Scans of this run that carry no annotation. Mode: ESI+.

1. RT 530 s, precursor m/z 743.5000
95.085:34
120.966:59
123.114:27
164.009:89
184.071:567
186.122:25
226.951:47
279.266:90
337.268:33
385.266:27
463.220:38
599.504:66
600.507:34
601.514:382
602.515:165
603.529:50
605.480:74
703.462:176
704.461:44
739.971:28
741.525:24
743.498:999

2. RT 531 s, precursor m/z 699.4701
158.962:30
184.071:846
185.072:37
226.950:66
264.266:29
339.289:19
674.113:23
699.471:999

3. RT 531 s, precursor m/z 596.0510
184.073:106
226.947:39
252.869:52
447.298:37
593.398:49
594.443:33
596.054:999

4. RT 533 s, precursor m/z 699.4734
117.092:13
158.962:6
175.131:10
184.071:215
185.074:8
226.949:15
264.270:5
311.253:10
311.288:9
699.473:999

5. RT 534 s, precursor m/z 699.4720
117.091:17
175.130:10
184.071:143
226.948:11
311.257:6
311.290:7
699.473:999

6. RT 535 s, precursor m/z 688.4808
99.079:51
117.089:414
157.100:58
175.130:315
184.069:218
186.123:68
206.136:57
233.171:204
291.215:95
313.196:107
353.229:110
389.241:52
447.292:117
563.368:90
621.414:80
685.461:268
686.446:992
686.948:999
688.473:112

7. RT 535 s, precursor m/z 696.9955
117.091:999
157.102:205
175.132:529
184.070:483
186.123:232
233.174:421
291.212:212
311.250:181
311.292:384
313.201:223
389.244:232
447.297:214
545.362:210
674.776:190
693.442:181
693.518:214
694.442:254

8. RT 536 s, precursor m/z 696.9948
99.081:177
117.091:765
175.130:999
184.071:262
186.123:383
233.171:502
311.289:193
313.200:310
389.251:266
429.273:215
447.290:564
505.328:431
563.372:232
664.430:334
664.936:324
693.461:387
693.514:520
694.442:363
694.510:205

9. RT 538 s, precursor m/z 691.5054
117.091:60
175.133:39
233.174:17
255.155:14
291.214:13
313.195:14
353.228:53
371.239:21
389.247:30
409.251:33
447.292:25
487.322:16
505.336:24
563.369:18
621.412:16
622.415:13
679.453:15
680.460:11
687.474:13
688.475:35
689.500:74
691.506:999

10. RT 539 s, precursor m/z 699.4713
117.090:7
175.131:8
184.070:35
389.242:7
447.288:7
699.472:999

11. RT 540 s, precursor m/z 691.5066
117.089:197
157.105:33
175.130:79
184.070:102
186.123:56
226.952:30
233.172:115
313.191:37
353.225:54
389.247:85
409.245:35
437.206:37
447.288:127
505.327:62
563.375:58
620.406:33
621.414:67
688.476:123
689.104:69
689.379:34
689.495:282
691.503:999

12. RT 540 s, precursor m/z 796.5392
86.096:44
146.979:160
184.071:999
185.074:56
573.484:32
611.467:109
612.456:36
613.476:589
614.479:187
615.479:54
652.540:71
657.498:36
735.459:41
737.466:491
738.471:209
739.475:56
755.488:31
780.545:56
793.529:35
794.531:695
795.034:666
796.541:527

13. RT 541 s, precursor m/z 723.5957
146.979:7
184.070:19
279.266:8
361.270:43
362.270:10
542.483:6
666.477:7
720.469:10
721.482:33
721.983:18
723.595:999

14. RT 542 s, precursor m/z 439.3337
212.237:88
439.336:999

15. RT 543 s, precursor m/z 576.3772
184.065:24
507.362:85
537.306:291
538.309:146
539.285:25
573.367:43
573.452:63
573.880:23
574.386:276
574.454:31
574.532:23
576.378:999

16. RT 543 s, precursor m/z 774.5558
164.008:21
184.070:999
185.073:67
756.550:80
757.547:49
771.482:34
772.519:241
773.023:193

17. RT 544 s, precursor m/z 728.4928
117.090:17
146.979:15
175.133:11
184.071:61
233.173:13
279.269:14
361.267:31
362.269:26
544.504:12
585.517:37
586.510:12
667.482:10
668.498:18
669.497:11
686.425:9
724.600:45
725.496:20
725.598:77
725.833:20
726.480:10
726.594:19
728.492:999

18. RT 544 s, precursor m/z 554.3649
551.323:133
552.034:55
552.325:168
554.365:999

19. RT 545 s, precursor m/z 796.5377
86.097:43
146.981:71
184.070:999
185.071:41
611.460:67
612.458:35
613.471:217
614.479:93
651.530:44
652.532:115
653.533:43
735.449:43
737.465:205
737.538:28
738.466:81
739.471:29
780.552:70
782.566:47
793.503:134
794.525:221
795.033:152
796.537:245

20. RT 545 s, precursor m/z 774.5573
164.005:23
184.070:999
185.074:68
756.545:80
757.547:47
771.487:50
772.518:222
773.017:128
774.557:32

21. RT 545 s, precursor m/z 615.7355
117.091:49
329.239:151
330.238:59
612.406:97
612.924:152
613.415:57
613.451:63
615.734:999

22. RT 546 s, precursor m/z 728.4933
117.091:11
146.979:7
175.131:10
184.072:32
233.167:6
341.300:9
361.268:8
362.273:11
542.484:10
544.504:7
585.479:12
585.517:10
586.513:8
589.478:6
668.489:7
724.601:16
725.469:10
725.522:7
725.602:41
726.492:6
726.596:9
728.491:999

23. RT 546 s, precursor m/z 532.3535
184.885:26
403.201:72
459.257:24
529.413:40
530.335:244
530.426:24
532.353:999

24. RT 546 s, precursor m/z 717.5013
81.032:42
115.073:46
117.088:186
175.129:177
184.070:999
185.075:80
233.171:95
384.322:53
385.330:45
389.254:69
417.336:62
447.285:57
505.332:70
575.502:130
576.506:71
681.587:104
682.590:68
693.452:81
693.781:61
694.119:53
714.455:49
715.506:100

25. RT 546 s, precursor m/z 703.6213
184.070:999
185.075:59
226.947:77
337.269:85
355.299:23
362.921:29
384.320:206
385.323:68
401.347:87
402.347:31
665.595:52
682.594:31
699.973:250
700.393:23
700.474:228
700.974:81
701.463:37
703.624:245

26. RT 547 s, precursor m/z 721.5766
117.089:56
121.101:14
133.099:23
146.981:13
157.099:25
175.131:30
184.070:186
185.072:37
233.169:24
266.282:25
279.264:29
359.259:22
361.268:93
362.276:18
364.255:28
583.495:26
666.460:21
679.454:13
680.471:13
718.125:15
718.467:27
721.578:999

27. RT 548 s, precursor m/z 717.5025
99.080:38
117.090:217
118.093:40
175.129:225
184.070:999
185.072:65
233.168:95
234.175:45
255.155:52
313.195:40
384.322:51
389.250:50
429.274:39
447.288:85
563.366:41
575.495:94
679.449:49
681.586:51
683.596:40
694.455:38
714.510:53
715.492:69

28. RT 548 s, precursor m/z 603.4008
329.240:15
584.381:15
600.373:19
600.452:19
600.721:287
600.998:18
601.057:270
601.389:184
601.465:70
601.722:48
603.403:999

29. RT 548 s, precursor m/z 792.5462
131.085:28
146.982:39
149.128:27
184.070:999
185.073:79
267.264:60
341.300:76
354.273:43
385.266:30
604.527:32
605.541:267
606.547:169
607.549:42
611.456:270
612.465:101
613.470:90
651.526:759
652.533:361
653.537:69
735.449:149
736.453:86
737.460:57

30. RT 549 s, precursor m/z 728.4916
117.089:10
146.979:6
175.130:6
184.071:16
186.120:5
233.171:8
341.300:6
361.268:6
362.271:5
585.482:5
585.516:5
668.488:5
725.488:6
725.828:5
728.492:999

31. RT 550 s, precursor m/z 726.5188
117.089:481
121.100:212
146.979:338
175.129:283
184.071:495
186.121:170
233.168:234
279.265:224
361.267:839
362.270:240
364.256:159
447.285:224
542.485:135
545.447:128
585.482:263
585.520:242
586.519:178
666.478:138
668.491:217
723.496:168
723.591:999
724.596:517

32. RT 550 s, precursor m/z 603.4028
129.987:27
184.067:32
226.950:26
582.878:39
600.410:28
600.726:188
601.055:203
601.393:178
601.458:126
601.725:50
603.402:999

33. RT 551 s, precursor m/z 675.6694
97.101:28
111.113:34
121.100:32
142.123:27
184.070:999
185.075:43
226.949:31
240.232:28
268.258:24
303.301:47
304.302:24
311.255:54
321.308:104
322.316:34
338.338:466
339.340:121
649.754:32
650.087:51
672.478:49
673.426:134
673.760:189
674.094:91

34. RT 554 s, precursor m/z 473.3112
147.113:21
249.064:174
250.064:27
305.125:416
306.128:95
361.188:999
362.191:258
363.192:31
417.250:192
418.254:54
473.309:31

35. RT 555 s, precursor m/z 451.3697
184.071:220
451.365:999

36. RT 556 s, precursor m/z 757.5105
117.088:13
146.978:9
184.069:125
186.121:12
226.948:20
277.214:14
613.525:8
615.495:18
616.488:8
695.454:14
728.489:19
754.515:25
755.509:30
757.511:999

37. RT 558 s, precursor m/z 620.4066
287.938:40
289.937:43
291.932:42
329.956:32
331.945:114
351.954:42
353.949:39
393.965:158
395.957:50
411.972:40
413.971:119
415.967:138
455.977:180
457.982:53
475.987:203
477.983:371
478.978:51
539.997:999
541.002:144
558.008:312
559.015:33
620.403:543

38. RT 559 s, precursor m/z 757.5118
117.089:11
146.979:13
175.128:10
184.070:34
695.460:5
754.530:8
755.516:10
757.511:999

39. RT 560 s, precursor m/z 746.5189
115.072:48
117.091:274
164.004:97
175.130:155
184.070:999
185.073:119
186.122:63
226.950:51
233.169:127
291.216:61
336.926:44
361.267:93
364.258:43
383.256:55
387.283:107
602.510:92
703.442:47
705.469:75
743.149:50
743.480:51
744.481:104
744.550:63

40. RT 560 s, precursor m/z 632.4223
90.977:16
104.105:24
158.962:63
226.948:139
362.917:16
571.365:41
572.378:26
629.401:119
629.553:18
629.734:100
630.068:123
630.407:42
630.739:19
632.422:999

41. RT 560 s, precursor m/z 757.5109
117.089:10
146.979:14
175.130:8
184.070:31
186.120:6
233.169:7
571.458:7
754.527:7
755.529:9
757.510:999

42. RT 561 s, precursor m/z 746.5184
117.089:260
157.103:50
164.005:86
175.129:207
184.069:999
186.123:42
233.169:125
279.263:47
291.207:48
331.207:45
371.248:45
387.285:42
389.244:84
447.282:44
505.330:61
563.374:55
585.507:44
621.417:59
698.448:63
705.473:77
744.132:58
744.461:69

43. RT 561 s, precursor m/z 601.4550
128.950:11
158.962:22
226.945:19
599.366:13
599.438:18
601.457:999

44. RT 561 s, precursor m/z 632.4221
90.979:18
157.122:12
158.961:33
184.887:12
226.947:119
362.920:15
571.368:28
575.320:13
611.385:20
629.398:167
629.487:19
629.737:128
630.072:81
630.409:37
630.509:11
630.737:23
632.422:999

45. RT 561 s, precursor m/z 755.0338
117.090:432
146.980:588
157.099:122
175.131:417
184.069:999
186.122:181
215.145:120
226.949:140
255.150:129
291.209:141
549.488:183
571.469:237
611.527:235
615.491:141
695.455:233
696.462:199
737.485:122
751.484:134
751.811:136
752.133:126
752.531:160
753.506:133

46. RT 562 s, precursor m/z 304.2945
80.051:230
212.234:48
304.293:999

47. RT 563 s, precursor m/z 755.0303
86.096:125
117.089:406
146.979:628
175.130:217
184.069:999
186.120:136
233.171:223
291.210:152
313.194:108
389.243:160
505.324:111
549.480:185
550.475:94
563.361:97
571.458:284
572.471:97
611.527:180
621.414:108
695.453:348
696.464:161
752.489:150
753.477:119

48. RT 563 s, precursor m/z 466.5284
129.989:24
184.886:18
466.527:999

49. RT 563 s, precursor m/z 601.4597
90.979:70
158.960:71
226.948:113
576.044:72
598.869:89
599.320:52
599.398:85
599.449:104
601.455:999

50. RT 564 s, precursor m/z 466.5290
242.280:17
466.527:999

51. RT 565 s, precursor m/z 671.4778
184.070:177
226.946:27
335.215:89
336.226:26
391.232:35
668.453:53
668.669:33
668.768:763
668.910:32
669.014:25
669.101:878
669.180:37
669.289:25
669.363:27
669.438:707
669.543:25
669.769:294
671.477:999

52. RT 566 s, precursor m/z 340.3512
85.100:10
88.075:113
338.338:18
340.352:999

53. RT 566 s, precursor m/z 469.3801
129.986:39
158.966:24
242.276:24
466.470:57
466.529:999
467.309:32
467.530:580
469.378:574

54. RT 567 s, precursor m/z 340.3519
88.076:130
107.084:15
338.335:42
340.352:999

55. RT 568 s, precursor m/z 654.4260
226.945:77
297.237:31
446.273:29
505.329:30
651.406:44
654.427:999

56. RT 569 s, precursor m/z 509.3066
90.976:69
507.354:58
509.306:999

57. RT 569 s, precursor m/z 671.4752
129.985:15
135.116:14
184.069:38
226.949:33
333.204:20
335.211:142
391.239:37
668.421:25
668.766:196
669.099:197
669.432:145
669.774:36
669.945:16
671.476:999

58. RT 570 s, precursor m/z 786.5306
86.097:15
184.069:660
185.072:101
186.074:15
603.527:28
605.541:19
783.560:40
784.566:22
786.530:999

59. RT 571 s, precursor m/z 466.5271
129.986:12
214.255:8
242.280:21
243.284:7
466.526:999

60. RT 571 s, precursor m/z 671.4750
158.962:20
184.069:40
226.949:29
265.956:20
335.214:119
337.271:25
391.236:35
392.242:15
668.762:89
669.100:128
669.440:84
669.761:46
671.475:999

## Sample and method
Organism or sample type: Mus musculus
Acquired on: impact
Preparation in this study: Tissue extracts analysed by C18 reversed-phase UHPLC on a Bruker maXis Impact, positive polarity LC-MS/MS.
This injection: method: C18 RP-UHPLC positive maXis Impact; treatment: Trichomonas colonization; material: uterus
Tags: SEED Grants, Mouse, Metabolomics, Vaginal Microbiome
